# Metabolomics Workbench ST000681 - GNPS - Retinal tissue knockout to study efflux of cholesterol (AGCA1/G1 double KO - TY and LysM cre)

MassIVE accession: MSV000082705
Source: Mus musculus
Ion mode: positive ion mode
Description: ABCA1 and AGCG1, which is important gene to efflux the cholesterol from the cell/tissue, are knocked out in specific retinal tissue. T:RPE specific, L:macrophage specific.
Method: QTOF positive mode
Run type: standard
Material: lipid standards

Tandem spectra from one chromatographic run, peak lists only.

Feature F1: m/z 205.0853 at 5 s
57.0759 48, 121.0275 255, 131.0721 44, 133.0761 132,
135.0419 237, 149.0210 999, 158.1171 32, 158.1499 80,
177.1159 51, 194.1252 859

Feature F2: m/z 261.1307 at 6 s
149.0227 414, 158.0141 74, 179.0952 71, 179.1126 71,
188.0964 65, 194.1189 210, 194.1373 210, 205.0859 84,
235.1103 72, 235.1703 999

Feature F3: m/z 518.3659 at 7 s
149.0237 508, 159.0642 722, 251.0504 405, 279.1840 513,
315.1578 800, 315.1761 999, 343.1693 521, 352.2406 523,
380.2694 748, 381.2954 416

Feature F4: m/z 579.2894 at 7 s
159.0634 568, 301.1416 999, 302.1456 208, 315.1590 527,
352.2346 214, 352.2797 250, 380.2627 433, 381.3059 535,
441.3168 225, 579.2924 235

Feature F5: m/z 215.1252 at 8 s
127.0881 59, 140.0016 72, 154.9806 76, 158.0101 162,
176.0220 46, 177.0438 40, 195.0157 85, 195.0558 36,
200.0921 110, 215.1247 999

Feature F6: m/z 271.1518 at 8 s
127.0836 144, 157.1035 80, 172.0338 146, 172.9858 178,
177.0394 149, 195.0576 223, 215.0937 199, 215.1247 999,
215.1573 140, 271.1518 861

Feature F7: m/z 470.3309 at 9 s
309.2241 348, 395.2598 355, 412.2996 288, 426.2988 314,
440.2914 999, 440.3309 383, 453.3040 446, 454.3043 791,
468.3923 299, 470.3305 995

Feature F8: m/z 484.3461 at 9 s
395.2660 251, 412.2910 370, 426.3129 309, 440.2927 999,
453.3139 304, 454.2974 681, 467.3260 515, 468.2967 259,
470.3296 809, 484.3405 816

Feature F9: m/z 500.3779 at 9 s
409.2774 548, 440.2927 417, 440.3238 706, 453.2969 467,
454.2967 490, 467.3203 581, 470.3294 865, 484.3211 605,
484.3522 999, 500.3834 903

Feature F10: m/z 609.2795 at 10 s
174.0914 150, 195.0643 203, 233.1758 141, 397.2066 119,
454.2946 141, 470.3316 337, 483.3532 281, 484.3482 489,
500.3826 420, 609.2814 999

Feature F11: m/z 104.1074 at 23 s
58.0642 548, 59.0724 78, 60.0801 999

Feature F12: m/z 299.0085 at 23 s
135.0022 440, 186.9945 999, 217.0816 58, 217.1046 38,
268.9991 579, 269.0969 47, 269.1372 43, 299.0110 90

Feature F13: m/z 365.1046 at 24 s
185.0415 63, 186.9942 629, 203.0521 146, 268.9986 937,
351.0023 125, 351.1875 32, 365.1073 999

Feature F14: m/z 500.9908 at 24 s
186.9946 571, 254.9828 41, 255.0712 27, 268.9990 999,
351.0034 66, 365.1096 196, 418.9933 45, 433.0049 329,
433.2308 23, 500.9869 84

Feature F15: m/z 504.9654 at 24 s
186.9951 569, 254.9813 49, 268.9982 999, 351.0029 67,
365.1045 185, 418.9905 63, 422.9644 182, 433.0070 251,
433.1901 48, 504.9624 75

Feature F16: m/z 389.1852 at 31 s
59.0610 234, 105.0729 368, 106.0748 496, 121.0705 232,
129.0594 160, 157.0500 999, 176.0223 124, 203.0948 226,
277.0896 351, 277.1841 429

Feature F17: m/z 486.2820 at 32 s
100.1128 53, 387.1812 43, 409.1618 35, 445.2332 433,
460.2785 27, 474.2822 999, 486.2829 193

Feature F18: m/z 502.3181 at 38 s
88.1124 270, 415.2128 24, 473.2644 999, 502.3160 848

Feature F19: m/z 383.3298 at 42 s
174.9953 32, 232.1623 27, 250.9978 22, 252.9959 24,
301.1419 283, 329.0063 47, 329.1062 28, 329.1537 105,
329.1933 606, 383.3313 999

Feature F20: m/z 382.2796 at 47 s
59.0523 32, 87.0437 40, 115.0735 34, 121.0297 29,
149.0228 999, 150.0262 42, 151.0284 56, 205.0876 136,
231.1626 34, 279.1667 156

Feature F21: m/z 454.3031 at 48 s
149.0241 145, 175.1318 128, 203.1291 142, 205.0840 146,
279.1708 265, 382.2390 184, 382.2715 163, 395.2638 766,
412.2893 999, 454.2988 848

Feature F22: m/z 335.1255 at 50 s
149.0216 94, 150.0237 50, 212.2359 175, 271.1518 85,
274.1707 98, 274.2746 517, 314.1498 67, 331.1368 42,
331.2099 999, 335.1276 512

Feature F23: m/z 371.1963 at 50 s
59.0619 556, 212.2368 169, 271.1509 76, 274.1700 77,
274.2752 456, 314.1385 85, 331.2102 999, 335.1256 992,
335.2435 86, 335.2950 202

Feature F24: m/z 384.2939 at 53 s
59.0513 388, 175.1343 277, 301.1441 534, 309.2269 619,
337.2266 468, 354.2499 327, 366.1385 498, 366.1615 168,
366.2581 459, 367.2686 999

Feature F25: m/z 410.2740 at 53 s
149.0223 999, 301.1417 130, 309.2271 180, 366.1377 247,
366.2596 203, 367.2719 468, 384.2954 192, 384.3340 211,
391.2912 173, 410.2733 300

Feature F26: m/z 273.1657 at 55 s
58.0673 15, 59.0620 116, 100.0762 7, 147.0903 8,
163.0758 138, 163.1142 8, 163.1250 8, 256.2704 31,
273.1662 999

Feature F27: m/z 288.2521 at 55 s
59.0632 30, 106.0834 32, 121.1000 36, 135.1154 56,
139.0849 39, 163.0747 124, 271.2178 41, 271.2243 31,
273.1672 999, 288.2542 397

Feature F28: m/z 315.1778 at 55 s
59.0636 38, 86.0988 26, 123.0775 31, 212.2356 195,
242.2493 211, 273.1670 313, 288.2516 148, 290.2675 661,
304.2985 999, 315.1807 421

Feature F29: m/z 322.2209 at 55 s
212.2339 184, 242.2498 205, 273.1702 197, 288.2491 136,
288.2618 98, 290.2693 584, 304.3001 999, 315.1434 188,
315.1767 445, 315.2996 69

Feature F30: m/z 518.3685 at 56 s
159.0639 496, 163.0755 999, 239.1484 253, 343.1542 606,
360.1796 106, 381.3025 439, 407.3405 84, 424.2890 386,
424.3591 172, 501.3384 133

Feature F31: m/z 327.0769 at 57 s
149.0221 438, 205.0849 23, 256.2650 283, 279.1580 27,
300.2873 28, 310.2291 44, 318.2998 999, 327.0769 65

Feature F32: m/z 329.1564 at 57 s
98.9840 39, 149.0233 273, 250.9963 43, 256.2623 278,
279.1597 29, 300.2937 34, 310.2263 47, 318.3003 999,
327.0771 127, 327.1637 44

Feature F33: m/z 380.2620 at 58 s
60.0853 30, 102.1279 253, 149.0231 28, 163.0764 220,
256.2632 94, 318.3005 296, 329.1743 64, 329.1922 139,
343.1746 64, 365.1356 999

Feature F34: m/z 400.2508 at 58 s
88.1125 163, 163.0753 95, 251.0498 56, 256.2647 76,
318.2990 290, 327.0823 43, 329.1964 128, 343.1733 77,
365.1377 999, 380.2419 67

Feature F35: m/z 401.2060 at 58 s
59.0623 861, 88.1135 63, 163.0715 105, 318.3021 304,
327.1758 59, 329.1936 229, 343.1671 52, 365.1368 999,
380.2733 191, 401.2091 315

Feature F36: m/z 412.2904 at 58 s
59.0516 265, 87.0457 166, 318.3001 415, 343.1674 221,
365.1373 999, 380.2359 150, 380.2585 179, 395.2665 536,
401.2138 763, 412.2899 496

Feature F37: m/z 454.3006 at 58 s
175.1346 169, 256.2693 210, 318.3014 362, 365.1362 926,
380.2508 188, 395.2498 314, 395.2646 407, 401.2112 584,
412.2913 999, 454.3013 510

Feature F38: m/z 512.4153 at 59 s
318.3001 254, 327.1957 282, 365.1378 721, 395.2622 583,
401.2019 184, 401.2186 496, 412.2923 999, 454.2648 183,
454.3033 905, 512.4169 250

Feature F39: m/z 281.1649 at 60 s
149.0235 90, 150.0261 131, 151.0272 163, 207.0904 31,
256.2633 76, 274.2739 999, 281.1640 30

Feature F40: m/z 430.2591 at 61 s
88.1119 328, 149.0245 97, 150.0264 100, 151.0298 89,
164.0810 115, 256.2569 94, 274.2739 604, 281.1573 90,
300.2885 374, 362.3274 999

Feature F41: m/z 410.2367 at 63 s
59.0520 54, 132.1392 69, 149.0222 999, 167.0315 140,
203.1282 60, 279.1568 143, 307.2106 60, 324.2042 67,
324.2365 91, 391.2804 351

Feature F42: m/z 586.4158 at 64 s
149.0193 79, 175.1307 65, 233.1733 87, 274.2719 83,
279.1690 86, 324.2368 61, 391.2828 347, 410.2334 112,
410.2753 999, 586.4160 476

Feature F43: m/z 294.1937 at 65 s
101.0590 64, 161.0961 163, 234.1853 81, 256.2653 62,
258.2670 59, 259.1996 50, 273.1662 624, 276.2783 999,
277.1767 81, 294.1916 181

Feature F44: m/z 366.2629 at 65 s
88.1127 999, 149.0215 212, 205.0820 86, 273.1613 95,
276.2778 173, 309.2259 78, 313.1502 61, 337.2185 83,
337.2350 85, 354.2557 136

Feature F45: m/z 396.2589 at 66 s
101.0589 307, 175.1332 160, 337.2183 348, 366.2597 289,
367.2736 999, 382.2469 555, 382.2723 431, 384.2934 490,
384.3328 459, 396.2646 766

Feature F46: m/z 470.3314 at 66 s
175.1279 342, 337.2251 291, 367.2682 711, 382.2574 256,
384.2948 435, 396.2587 812, 425.3138 999, 442.3330 461,
453.2996 516, 470.3280 755

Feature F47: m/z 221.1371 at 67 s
59.0511 473, 62.9845 223, 87.0491 145, 119.0208 102,
121.0612 309, 123.0852 277, 138.0723 147, 141.0695 111,
161.0949 999, 179.1069 375

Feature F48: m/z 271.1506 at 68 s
155.0464 212, 182.9661 100, 211.1089 347, 221.1176 37,
221.1553 34, 250.1687 38, 266.9791 64, 267.1737 590,
267.2262 37, 271.1522 999

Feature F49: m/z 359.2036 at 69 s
211.1085 67, 232.1672 28, 255.1579 25, 267.1734 178,
271.1143 77, 271.1512 569, 313.1966 122, 342.0951 61,
342.1127 21, 359.2032 999

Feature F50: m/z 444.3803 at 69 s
59.0627 92, 271.1511 175, 313.1987 107, 315.1833 42,
342.1002 95, 359.1680 71, 359.2066 999, 359.3739 168,
427.3187 33, 444.3792 54

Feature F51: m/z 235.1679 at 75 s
57.0724 168, 59.0533 30, 101.0583 71, 115.0787 27,
123.0422 85, 149.0237 999, 179.1085 281, 218.1001 57,
218.1116 57, 235.1664 770

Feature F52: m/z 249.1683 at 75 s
59.0603 156, 115.0792 73, 149.0231 573, 175.1310 60,
179.1074 584, 193.1205 84, 217.1371 89, 219.1404 89,
235.1682 999, 249.1722 107

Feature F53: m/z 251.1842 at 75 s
57.0372 99, 59.0514 452, 121.0286 176, 149.0218 624,
179.1027 403, 218.1123 172, 235.1731 999, 249.1797 69,
249.1975 69, 251.1866 272

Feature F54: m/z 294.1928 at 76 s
149.0223 999, 150.0257 247, 151.0277 326, 161.0964 52,
205.0870 50, 207.0922 40, 221.1196 43, 277.1817 51,
279.1590 65, 281.1703 45

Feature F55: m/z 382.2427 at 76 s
59.0513 52, 87.0451 74, 115.0774 71, 231.1564 52,
279.0948 53, 301.1408 999, 307.2155 52, 324.2357 71,
366.2551 161, 382.2429 130

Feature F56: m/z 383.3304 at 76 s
203.1249 63, 231.1599 67, 289.1984 81, 301.1402 999,
324.2136 58, 324.2499 58, 337.2209 42, 365.2227 53,
366.2663 135, 383.3285 548

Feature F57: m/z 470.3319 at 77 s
149.0227 999, 167.0325 171, 279.1541 77, 301.1422 553,
366.2637 97, 382.2432 90, 383.3287 463, 391.2789 231,
453.3053 75, 470.3382 134

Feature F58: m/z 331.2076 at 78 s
91.0542 115, 149.0228 999, 150.0262 150, 205.0839 323,
313.1498 104, 313.2335 191, 315.1394 140, 315.1653 154,
315.1788 351, 331.2077 865

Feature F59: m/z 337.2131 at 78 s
59.0629 999, 149.0224 60, 315.1711 28, 315.1890 39,
331.2089 204, 335.1253 155, 335.2230 20, 337.2170 62

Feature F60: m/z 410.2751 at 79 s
132.1374 137, 175.1333 221, 309.2194 137, 313.1438 200,
315.1744 283, 331.2151 546, 335.1244 493, 337.2209 999,
354.2486 502, 410.2781 509

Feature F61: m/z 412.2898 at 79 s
59.0512 296, 87.0445 320, 175.1309 329, 203.1267 271,
331.2065 514, 335.1284 530, 337.2216 937, 354.2452 379,
395.2648 999, 410.2697 455

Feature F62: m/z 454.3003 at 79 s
101.0594 143, 175.1361 120, 203.1271 205, 337.2205 363,
395.2624 460, 410.2485 193, 410.2823 122, 412.2686 152,
412.2946 272, 440.2970 999

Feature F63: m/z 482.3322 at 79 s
233.1760 171, 335.1290 182, 337.2227 399, 354.2449 243,
395.2620 563, 410.2769 327, 412.2900 397, 440.2803 302,
440.3234 512, 454.3005 999

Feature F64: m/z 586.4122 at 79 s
335.1274 224, 337.2115 202, 337.2312 249, 354.2556 202,
395.2582 417, 412.2886 246, 440.2878 999, 454.2776 320,
454.2989 586, 482.3248 451

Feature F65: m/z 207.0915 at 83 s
59.0517 547, 101.0618 408, 121.0337 112, 131.0665 233,
147.0497 493, 151.0244 999

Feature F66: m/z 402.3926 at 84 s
175.0131 25, 199.0733 70, 292.9873 29, 299.1635 99,
338.9611 38, 399.1642 24, 399.1951 43, 399.2513 263,
399.3078 149, 402.3950 999

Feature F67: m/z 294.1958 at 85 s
57.0356 305, 59.0504 461, 87.0444 287, 115.0766 410,
161.0937 999, 203.1003 233, 203.1180 388, 221.1127 499,
277.1631 368, 277.1804 279

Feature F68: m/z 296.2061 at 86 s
59.0509 30, 121.0261 27, 149.0226 999, 161.0958 23,
205.0849 132, 279.1686 175, 294.1897 23

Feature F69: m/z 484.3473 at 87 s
101.0591 147, 217.1412 109, 231.1626 82, 382.2627 651,
407.3312 82, 424.2907 582, 424.3210 85, 424.3615 123,
467.3224 353, 484.3459 999

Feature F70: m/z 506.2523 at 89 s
105.0697 78, 119.0478 52, 249.1121 151, 251.0494 133,
358.3685 999, 363.3100 48, 369.1694 98, 380.2672 223,
489.2271 660, 506.2528 75

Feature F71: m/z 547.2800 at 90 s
59.0620 247, 249.1113 199, 358.3660 495, 369.1716 111,
380.2523 89, 489.2279 999, 506.2627 117, 506.3224 76,
506.3480 69, 547.2802 647

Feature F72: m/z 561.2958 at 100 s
59.0625 270, 249.1102 124, 369.1672 50, 383.1834 76,
503.2420 999, 503.2989 214, 520.2673 205, 520.3406 235,
520.4048 76, 561.2950 987

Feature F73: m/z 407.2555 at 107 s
59.0627 204, 129.0603 93, 129.1015 526, 149.0212 124,
155.0092 999, 223.0649 85, 253.2512 161, 301.1370 180,
320.9091 71, 390.3282 49

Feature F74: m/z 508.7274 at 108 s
155.0091 239, 184.0746 80, 407.1899 235, 407.2199 164,
407.2592 999, 407.3063 414, 407.3515 112, 435.2245 69,
490.4236 65, 491.2803 86

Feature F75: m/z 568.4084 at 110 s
184.0724 161, 492.3450 83, 510.3552 999, 534.3421 38,
568.4084 128

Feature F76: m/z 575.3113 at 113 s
124.9991 89, 149.0224 31, 184.0729 999, 279.1595 41,
280.1599 39, 327.2896 124, 433.2710 39, 492.3460 309,
510.3558 781, 575.3127 91

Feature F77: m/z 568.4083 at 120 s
184.0728 115, 492.3425 71, 510.3549 999, 568.4087 127

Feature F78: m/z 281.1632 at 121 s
121.0291 34, 122.0309 38, 123.0330 32, 149.0227 632,
150.0265 815, 151.0282 999, 205.0844 20, 206.0911 44,
207.0912 130

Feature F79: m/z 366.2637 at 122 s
88.1130 999, 101.0596 23, 149.0235 72, 150.0266 105,
151.0279 127, 207.0932 32, 279.0928 33, 281.1659 32,
366.2610 151

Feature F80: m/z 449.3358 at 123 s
59.0629 306, 149.0233 999, 167.0334 158, 279.1587 121,
366.2639 64, 391.2823 350, 449.3366 168

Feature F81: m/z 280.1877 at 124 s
121.0277 46, 122.0311 35, 149.0226 999, 150.0258 969,
205.0857 53, 206.0884 166

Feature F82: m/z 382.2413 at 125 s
59.0520 64, 87.0458 65, 115.0760 44, 149.0211 45,
301.1422 999, 307.2083 69, 324.2286 99, 356.3534 48,
365.2392 50, 382.2407 100

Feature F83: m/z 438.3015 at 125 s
298.3463 39, 301.1415 105, 311.2920 20, 382.2426 35,
386.3961 878, 413.2681 333, 413.3153 31, 430.4221 999

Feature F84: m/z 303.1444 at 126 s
59.0629 133, 60.0660 34, 124.0771 22, 156.9772 25,
171.1202 19, 213.1050 130, 221.1293 22, 271.1117 24,
271.1226 24, 303.1456 999

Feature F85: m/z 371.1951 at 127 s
59.0624 999, 88.1137 34, 129.0579 68, 213.1093 83,
271.1248 42, 285.1443 38, 285.1803 41, 303.1457 686,
303.2021 69, 303.2542 29

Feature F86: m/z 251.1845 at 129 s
59.0506 999, 121.0276 332, 149.0202 423, 149.0280 239,
149.0615 299, 217.1081 311, 217.1228 164, 231.1112 203,
231.1230 271, 251.1833 136

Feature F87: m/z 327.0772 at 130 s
149.0222 999, 174.9887 23, 205.0865 55, 219.0521 25,
251.0043 26, 279.1587 46, 310.2334 34, 315.1373 36,
315.1771 150

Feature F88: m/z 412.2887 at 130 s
59.0516 265, 149.0229 382, 279.1681 245, 327.0760 293,
337.2058 267, 395.2636 472, 399.2094 264, 399.2459 555,
399.3217 339, 412.2868 999

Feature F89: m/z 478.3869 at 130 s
88.1120 999, 149.0229 118, 175.1331 104, 299.1566 95,
337.2115 134, 395.2638 311, 399.2488 166, 399.3136 110,
412.2879 288, 478.3802 162

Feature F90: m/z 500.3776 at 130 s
175.1296 322, 279.1543 437, 337.2116 458, 395.2611 999,
399.2401 466, 399.3083 416, 412.2839 467, 412.3077 370,
478.3824 799, 500.3829 671

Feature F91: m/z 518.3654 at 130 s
159.0628 999, 175.1336 264, 381.3021 729, 395.2673 529,
412.2890 371, 441.3217 326, 483.3497 631, 500.3909 298,
501.3370 457, 518.3730 580

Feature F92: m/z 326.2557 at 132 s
57.0347 31, 59.0513 311, 117.0895 80, 175.1305 151,
193.1407 29, 221.1400 68, 238.1514 40, 308.2612 88,
309.2264 999, 326.2514 232

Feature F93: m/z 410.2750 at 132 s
132.1372 148, 175.1319 165, 203.1297 104, 308.2616 117,
309.2276 999, 326.2538 166, 337.2215 754, 354.2510 480,
354.3380 143, 410.2765 465

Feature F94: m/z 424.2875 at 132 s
239.1450 280, 309.2281 643, 337.2202 608, 354.2485 313,
354.3356 200, 407.2610 110, 407.3435 173, 410.2781 999,
410.3790 129, 424.2893 449

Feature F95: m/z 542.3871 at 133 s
203.1296 97, 239.1483 109, 309.2238 120, 337.2221 136,
354.2485 127, 407.3394 75, 410.2790 214, 424.2903 184,
424.3585 86, 498.3358 999

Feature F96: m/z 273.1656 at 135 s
59.0611 66, 149.0233 999, 179.1018 64, 235.1681 490,
238.1982 29, 273.1675 946

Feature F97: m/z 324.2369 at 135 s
59.0509 27, 115.0759 52, 149.0228 201, 173.1151 22,
205.0873 50, 273.1648 107, 301.1410 999, 307.2047 21,
313.1477 28, 324.2365 32

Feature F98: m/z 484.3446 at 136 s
101.0585 36, 301.1413 111, 313.2015 51, 386.3988 999,
396.2566 123, 413.2663 127, 454.3061 168, 467.3133 35,
467.3318 46, 484.3453 159

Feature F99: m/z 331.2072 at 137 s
91.0579 80, 92.0572 58, 149.0216 216, 150.0234 168,
205.0952 56, 206.0823 65, 308.1597 103, 308.1990 63,
314.1444 81, 331.2099 999

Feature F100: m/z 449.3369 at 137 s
59.0625 458, 149.0212 94, 279.1609 37, 301.1386 70,
391.2859 102, 394.2990 46, 413.2671 999, 413.3263 22,
449.3385 129
